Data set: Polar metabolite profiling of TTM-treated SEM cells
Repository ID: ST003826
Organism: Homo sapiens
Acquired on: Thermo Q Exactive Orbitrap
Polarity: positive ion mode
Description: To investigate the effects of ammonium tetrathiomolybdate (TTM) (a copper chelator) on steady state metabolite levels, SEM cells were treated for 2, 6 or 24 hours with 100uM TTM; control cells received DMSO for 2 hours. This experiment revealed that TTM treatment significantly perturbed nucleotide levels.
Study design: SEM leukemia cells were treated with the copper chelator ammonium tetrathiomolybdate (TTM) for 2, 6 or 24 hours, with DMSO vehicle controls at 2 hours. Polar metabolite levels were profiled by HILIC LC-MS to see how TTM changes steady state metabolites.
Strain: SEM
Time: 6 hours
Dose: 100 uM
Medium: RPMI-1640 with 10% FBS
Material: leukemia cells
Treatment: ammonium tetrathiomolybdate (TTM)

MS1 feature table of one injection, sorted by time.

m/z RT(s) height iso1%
444.114 653 1.5e5 -
363.104 653 1.5e5 -
110.072 653 1.3e5 -
437.141 653 9.7e4 -
228.051 655 9.0e5 -
348.071 655 8.1e5 24
276.072 655 6.4e5 -
737.997 655 6.4e5 40
348.093 655 5.7e5 -
160.061 655 5.5e5 -
250.056 655 5.2e5 -
378.104 655 5.1e5 -
354.104 655 4.8e5 -
332.098 655 4.7e5 -
161.056 655 4.2e5 -
231.062 655 3.7e5 -
384.115 655 3.6e5 -
424.110 655 3.4e5 -
589.046 655 3.4e5 -
213.040 655 3.3e5 -
372.094 655 3.1e5 -
300.093 655 3.1e5 -
167.034 655 2.9e5 -
259.045 655 2.8e5 -
260.038 655 2.7e5 -
321.093 655 2.6e5 -
454.121 655 2.6e5 -
433.110 655 2.5e5 -
344.098 655 2.4e5 -
312.072 655 2.4e5 -
182.045 655 2.3e5 -
468.137 655 2.3e5 -
285.072 655 2.1e5 -
387.104 655 2.0e5 -
201.040 655 2.0e5 -
265.056 655 1.9e5 -
430.099 655 1.9e5 -
238.056 655 1.8e5 -
171.029 655 1.8e5 -
155.034 655 1.8e5 -
428.083 655 1.7e5 -
438.066 655 1.7e5 -
386.130 655 1.7e5 -
567.064 655 1.6e5 -
472.131 655 1.5e5 -
153.019 655 1.5e5 -
484.131 655 1.4e5 -
220.046 655 1.3e5 -
407.131 655 1.3e5 -
375.093 655 1.3e5 -
100.076 655 1.2e5 -
476.105 655 1.1e5 -
426.992 655 1.1e5 -
422.037 656 9.5e5 -
274.056 656 8.9e5 -
319.064 656 8.4e5 -
336.093 656 8.1e5 -
252.072 656 7.7e5 -
366.104 656 6.8e5 -
324.093 656 6.8e5 -
177.051 656 6.3e5 -
408.115 656 5.7e5 -
305.049 656 5.1e5 -
398.073 656 5.0e5 -
330.083 656 4.9e5 -
406.099 656 4.6e5 -
396.115 656 4.6e5 -
185.045 656 4.6e5 -
360.094 656 4.4e5 -
461.142 656 4.1e5 -
351.104 656 4.1e5 -
362.109 656 4.0e5 -
357.094 656 3.9e5 -
231.012 656 3.9e5 -
394.099 656 3.8e5 -
376.088 656 3.7e5 -
442.065 656 3.4e5 -
356.120 656 3.3e5 -
426.126 656 3.0e5 -
416.083 656 2.9e5 -
204.051 656 2.7e5 -
466.121 656 2.6e5 -
337.125 656 2.5e5 -
450.126 656 2.5e5 -
402.104 656 2.4e5 -
256.046 656 2.3e5 -
328.067 656 2.2e5 -
392.083 656 2.0e5 -
448.110 656 2.0e5 -
617.950 656 1.9e5 -
344.110 656 1.9e5 -
301.067 656 1.8e5 -
370.078 656 1.8e5 -
478.121 656 1.7e5 -
298.056 656 1.7e5 -
393.115 656 1.7e5 -
462.126 656 1.7e5 -
124.040 656 1.6e5 -
395.130 656 1.6e5 -
384.094 656 1.6e5 -
